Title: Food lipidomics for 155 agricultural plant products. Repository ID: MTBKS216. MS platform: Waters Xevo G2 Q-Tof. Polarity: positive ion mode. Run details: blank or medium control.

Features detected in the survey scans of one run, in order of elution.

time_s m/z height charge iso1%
418 190.963 5.6e2 - -
418 428.375 3.6e2 - -
418 211.115 2.1e2 - -
418 207.149 1.8e2 - -
419 128.104 3.1e2 - -
419 139.124 4.6e2 - -
419 171.153 5.5e2 - -
419 114.091 2.5e2 - -
419 436.346 3.1e2 - -
420 156.140 4.8e2 - -
420 207.163 2.5e2 - -
420 198.162 2.1e2 - -
420 847.317 4.7e2 - -
420 315.256 2.0e2 - -
420 849.295 4.5e2 - -
420 197.037 2.4e2 - -
420 279.100 2.1e2 - -
421 158.156 2.8e2 - -
421 191.071 2.3e2 - -
421 413.263 1.8e2 - -
422 156.117 1.7e2 - -
422 847.332 1.7e2 - -
423 436.336 2.4e2 - -
423 171.150 5.6e2 - -
423 849.280 2.9e2 - -
423 279.163 3.6e2 - -
423 139.128 3.5e2 - -
424 142.126 5.7e2 - -
424 848.284 2.0e2 - -
424 129.065 3.1e2 - -
424 419.313 3.0e2 - -
424 303.230 2.1e2 - -
424 183.147 4.3e2 - -
424 392.287 3.6e2 - -
424 393.296 3.0e2 - -
424 156.137 2.0e2 - -
425 151.124 4.3e2 - -
425 392.281 4.0e2 - -
425 139.122 3.3e2 - -
425 165.135 1.7e2 - -
426 125.112 2.2e2 - -
426 519.297 1.8e2 - -
426 158.152 2.4e2 - -
426 199.171 2.2e2 - -
426 128.107 4.7e2 - -
426 167.040 3.9e2 - -
426 155.116 3.0e2 - -
427 114.091 2.3e2 - -
427 171.107 1.9e2 - -
427 848.267 1.9e2 - -
427 279.160 4.0e2 - -
427 152.111 3.9e2 - -
428 209.083 2.8e2 - -
428 450.366 1.7e2 - -
428 219.174 3.3e2 - -
428 111.121 2.8e2 - -
428 338.344 3.0e2 - -
428 392.284 2.6e2 - -
428 427.388 2.5e2 - -
428 280.166 1.8e2 - -
428 158.156 1.8e2 - -
428 265.142 1.6e2 - -
428 339.344 2.6e2 - -
429 167.035 4.0e2 - -
429 188.199 1.7e2 - -
429 129.100 3.2e2 - -
429 155.120 2.6e2 - -
429 371.315 1.6e2 - -
429 151.124 2.4e2 - -
429 217.105 2.8e2 - -
429 285.222 2.0e2 - -
429 237.104 2.0e2 - -
429 142.119 1.7e2 - -
430 171.148 3.9e2 - -
430 140.999 2.0e2 - -
430 171.135 2.0e2 - -
430 151.127 5.0e2 - -
430 146.117 2.3e2 - -
430 155.117 3.7e2 - -
430 450.361 2.7e2 - -
430 237.177 1.9e2 - -
430 165.142 1.6e2 - -
431 183.146 4.0e2 - -
431 428.399 1.7e2 - -
431 139.124 5.0e2 - -
431 890.734 1.8e2 - -
432 393.296 1.7e2 - -
432 184.146 2.3e2 - -
432 149.024 5.7e2 - -
432 153.130 2.1e2 - -
432 436.341 1.9e2 - -
433 151.118 2.7e2 - -
433 199.174 2.6e2 - -
433 207.134 1.8e2 - -
433 427.386 5.1e2 - -
433 207.157 3.4e2 - -
433 171.135 1.6e2 - -
433 183.152 3.6e2 - -
433 219.176 2.2e2 - -
433 111.096 2.2e2 - -
433 171.154 5.1e2 - -
433 436.352 2.5e2 - -
434 199.165 5.8e2 - -
434 392.287 4.5e2 - -
434 251.175 2.5e2 - -
434 167.105 2.2e2 - -
434 413.262 3.1e2 - -
434 165.140 2.2e2 - -
435 237.183 1.8e2 - -
435 141.093 4.0e2 - -
435 251.189 2.6e2 - -
435 188.199 3.4e2 - -
435 142.123 3.4e2 - -
435 207.177 2.5e2 - -
436 301.219 3.7e2 - -
436 279.156 3.1e2 - -
436 139.120 5.9e2 - -
436 129.101 2.8e2 - -
436 209.082 2.8e2 - -
436 171.149 5.4e2 - -
436 158.154 2.3e2 - -
437 139.124 3.6e2 - -
437 131.107 2.1e2 - -
437 427.370 4.8e2 1 29
437 984.268 3.3e2 - -
437 419.312 3.3e2 - -
437 156.143 1.8e2 - -
437 519.300 1.8e2 - -
437 198.161 1.6e2 - -
438 137.105 3.9e2 - -
438 155.121 3.4e2 - -
438 413.265 2.6e2 - -
438 450.363 2.6e2 - -
438 125.110 2.5e2 - -
438 983.305 1.8e2 - -
438 981.299 4.6e2 - -
438 209.077 1.8e2 - -
439 165.139 1.8e2 - -
439 982.283 3.1e2 - -
439 171.151 5.0e2 - -
439 128.108 4.2e2 - -
439 129.106 3.9e2 - -
439 199.169 2.6e2 - -
440 301.214 3.7e2 - -
440 427.391 3.0e2 - -
440 207.153 1.8e2 - -
440 740.668 1.6e2 - -
440 209.084 1.6e2 - -
440 981.258 2.3e2 - -
440 983.298 1.8e2 - -
441 279.164 3.5e2 - -
442 167.035 5.1e2 - -
442 155.122 2.5e2 - -
442 427.375 3.2e2 - -
442 137.111 2.4e2 - -
443 151.126 4.3e2 - -
443 142.125 1.6e2 - -
443 279.163 3.5e2 - -
443 207.171 1.8e2 - -
444 125.107 2.6e2 - -
444 923.318 3.4e2 1 68
444 338.343 3.1e2 - -
445 392.281 4.1e2 - -
445 171.142 4.2e2 - -
445 177.057 1.7e2 - -
445 157.136 2.2e2 - -
445 128.106 4.3e2 - -
445 114.094 2.3e2 - -
445 158.156 2.2e2 - -
446 191.075 2.2e2 - -
446 338.328 1.7e2 - -
446 156.140 1.7e2 - -
446 155.118 2.8e2 - -
446 129.102 2.5e2 - -
446 740.691 2.4e2 - -
446 198.164 2.1e2 - -
446 708.729 1.8e2 - -
446 188.963 2.0e2 - -
446 782.716 2.4e2 - -
447 167.040 5.2e2 - -
447 251.185 2.7e2 - -
447 171.148 4.6e2 - -
447 279.159 4.0e2 - -
447 217.104 3.0e2 - -
447 158.154 2.3e2 - -
447 139.124 4.9e2 - -
447 427.368 2.4e2 - -
448 195.137 4.0e2 - -
448 111.089 3.4e2 - -
448 142.122 2.9e2 - -
448 234.047 2.6e2 - -
448 129.106 2.5e2 - -
448 128.106 4.0e2 - -
448 155.114 2.8e2 - -
449 199.173 4.0e2 - -
449 195.126 1.7e2 - -
449 392.280 3.2e2 - -
449 338.338 5.8e2 - -
449 754.677 1.7e2 - -
449 338.351 3.7e2 - -
449 856.707 3.4e2 - -
449 234.057 2.4e2 - -
449 172.151 1.8e2 - -
449 151.096 1.6e2 - -
450 207.157 5.5e2 - -
450 183.147 4.1e2 - -
450 167.034 3.8e2 - -
450 209.079 3.3e2 - -
450 450.352 2.6e2 - -
450 225.149 2.4e2 - -
450 153.128 2.2e2 - -
450 741.662 1.7e2 - -
450 129.103 3.7e2 - -
450 137.106 2.1e2 - -
450 139.129 1.7e2 - -
450 206.154 3.6e2 - -
451 393.277 2.6e2 - -
451 235.167 1.7e2 - -
451 170.152 1.6e2 - -
451 741.675 4.7e2 - -
451 128.109 4.1e2 - -
451 156.140 3.7e2 - -
451 142.124 2.0e2 - -
451 158.156 1.8e2 - -
452 778.713 2.6e2 - -
452 125.107 2.2e2 - -
452 139.124 3.9e2 - -
452 171.129 1.8e2 - -
452 279.160 3.8e2 - -
453 301.215 4.6e2 - -
453 450.358 3.3e2 - -
453 215.021 2.6e2 - -
453 183.102 1.6e2 - -
453 767.705 1.6e2 - -
453 207.157 2.7e2 - -
453 183.149 3.7e2 - -
453 427.369 4.1e2 - -
453 767.676 2.6e2 - -
454 235.172 2.5e2 - -
454 184.150 1.8e2 - -
454 392.301 2.5e2 - -
454 167.035 4.1e2 - -
454 199.164 2.3e2 - -
454 206.152 2.0e2 - -
454 219.170 1.8e2 - -
455 183.153 5.2e2 - -
455 111.090 3.2e2 - -
455 239.152 2.6e2 - -
455 796.720 2.5e2 - -
455 754.685 2.4e2 - -
455 237.111 1.7e2 - -
455 129.104 3.1e2 - -
455 393.296 2.2e2 - -
455 207.162 3.1e2 - -
455 450.351 1.9e2 - -
455 797.754 1.6e2 - -
456 114.093 1.7e2 - -
456 795.732 2.4e2 1 65
456 172.166 1.7e2 - -
456 766.694 4.6e2 - -
456 199.172 3.7e2 - -
456 158.155 3.4e2 - -
456 392.285 4.4e2 - -
456 155.123 3.3e2 - -
457 142.125 3.7e2 - -
457 251.190 3.3e2 - -
457 156.140 2.1e2 - -
457 792.714 1.7e2 - -
457 807.707 1.6e2 - -
457 171.150 5.2e2 - -
457 301.218 3.6e2 - -
457 419.323 1.9e2 - -
458 151.123 4.4e2 - -
458 139.123 4.0e2 - -
458 207.164 2.6e2 - -
458 163.134 1.6e2 - -
458 128.106 4.9e2 - -
458 137.104 2.0e2 - -
458 450.367 2.5e2 - -
458 754.688 4.7e2 1 74
458 755.703 2.5e2 - -
458 870.743 1.9e2 - -
459 114.093 3.2e2 - -
459 213.182 2.5e2 - -
459 339.348 2.2e2 - -
459 128.108 4.3e2 - -
459 167.038 3.2e2 - -
459 754.676 4.4e2 - -
459 450.351 2.5e2 - -
460 265.148 1.6e2 - -
460 436.344 3.1e2 - -
460 156.112 2.2e2 - -
460 129.100 1.7e2 - -
460 199.170 2.4e2 - -
460 158.159 1.6e2 - -
460 371.315 1.9e2 - -
461 517.291 1.9e2 - -
461 754.724 1.8e2 - -
461 171.147 5.6e2 - -
461 155.118 5.0e2 - -
461 782.717 5.8e2 - -
461 427.382 5.7e2 - -
461 219.174 2.0e2 - -
462 155.112 3.5e2 - -
462 1054.282 4.5e2 1 94
462 165.142 4.4e2 - -
462 301.214 4.2e2 - -
462 792.703 3.3e2 - -
462 868.738 3.0e2 - -
462 419.316 2.3e2 - -
462 114.095 2.0e2 - -
462 156.137 4.6e2 1 20
462 339.346 2.8e2 - -
462 279.100 2.1e2 - -
462 793.716 1.6e2 - -
463 171.151 5.8e2 - -
463 450.360 2.7e2 - -
463 125.107 1.8e2 - -
463 199.178 2.6e2 - -
463 808.738 2.2e2 - -
463 188.952 3.0e2 - -
463 142.120 2.0e2 - -
463 392.288 4.7e2 - -
463 834.754 2.6e2 - -
463 206.157 2.0e2 - -
464 158.155 1.8e2 - -
464 155.117 3.3e2 - -
464 167.034 5.2e2 - -
464 114.087 2.1e2 - -
464 151.124 4.5e2 - -
464 128.108 3.3e2 - -
464 1056.279 2.8e2 - -
464 206.151 1.9e2 - -
464 151.089 1.6e2 - -
465 301.216 3.7e2 - -
465 834.767 1.9e2 - -
465 768.720 5.2e2 - -
466 794.692 2.0e2 - -
466 994.308 5.3e2 - -
466 228.192 1.6e2 - -
467 997.323 5.6e2 1 62
467 781.713 4.0e2 - -
467 279.156 5.7e2 - -
467 171.149 5.4e2 - -
467 884.747 2.1e2 - -
467 163.134 5.4e2 - -
467 137.107 2.1e2 - -
468 998.294 2.3e2 - -
468 419.314 1.7e2 - -
468 413.268 2.4e2 - -
468 808.730 4.2e2 - -
468 806.717 3.0e2 - -
468 822.759 2.4e2 - -
468 198.158 2.2e2 - -
468 810.714 1.9e2 - -
468 517.298 1.6e2 - -
469 167.040 2.1e2 - -
469 769.715 5.8e2 - -
469 209.085 2.4e2 - -
469 780.696 5.6e2 - -
469 392.290 4.4e2 - -
469 207.171 3.0e2 - -
469 199.180 3.2e2 - -
469 207.160 2.1e2 - -
469 137.110 2.0e2 - -
469 111.093 1.7e2 - -
470 155.115 3.2e2 - -
470 151.123 4.1e2 - -
470 142.124 3.6e2 - -
470 995.344 3.2e2 - -
470 114.093 2.6e2 - -
470 338.344 3.6e2 - -
470 770.705 2.1e2 - -
471 129.106 3.0e2 - -
471 199.170 4.5e2 - -
471 279.159 2.6e2 - -
471 519.289 1.9e2 - -
471 769.717 3.9e2 1 38
472 806.704 2.7e2 - -
472 769.683 2.7e2 - -
472 170.158 1.8e2 - -
472 128.107 4.9e2 - -
472 450.347 4.6e2 - -
472 165.138 2.8e2 - -
472 156.136 1.9e2 - -
472 810.740 4.2e2 - -
472 517.285 2.5e2 - -
472 450.364 2.9e2 - -
473 198.161 2.3e2 - -
473 125.110 1.8e2 - -
473 796.718 1.8e2 - -
473 137.104 1.9e2 - -
473 185.122 1.9e2 - -
473 207.159 2.8e2 - -
473 251.188 2.6e2 - -
473 228.199 1.8e2 - -
473 251.183 2.6e2 - -
474 147.929 5.1e2 - -
474 142.122 2.7e2 - -
474 167.039 4.3e2 - -
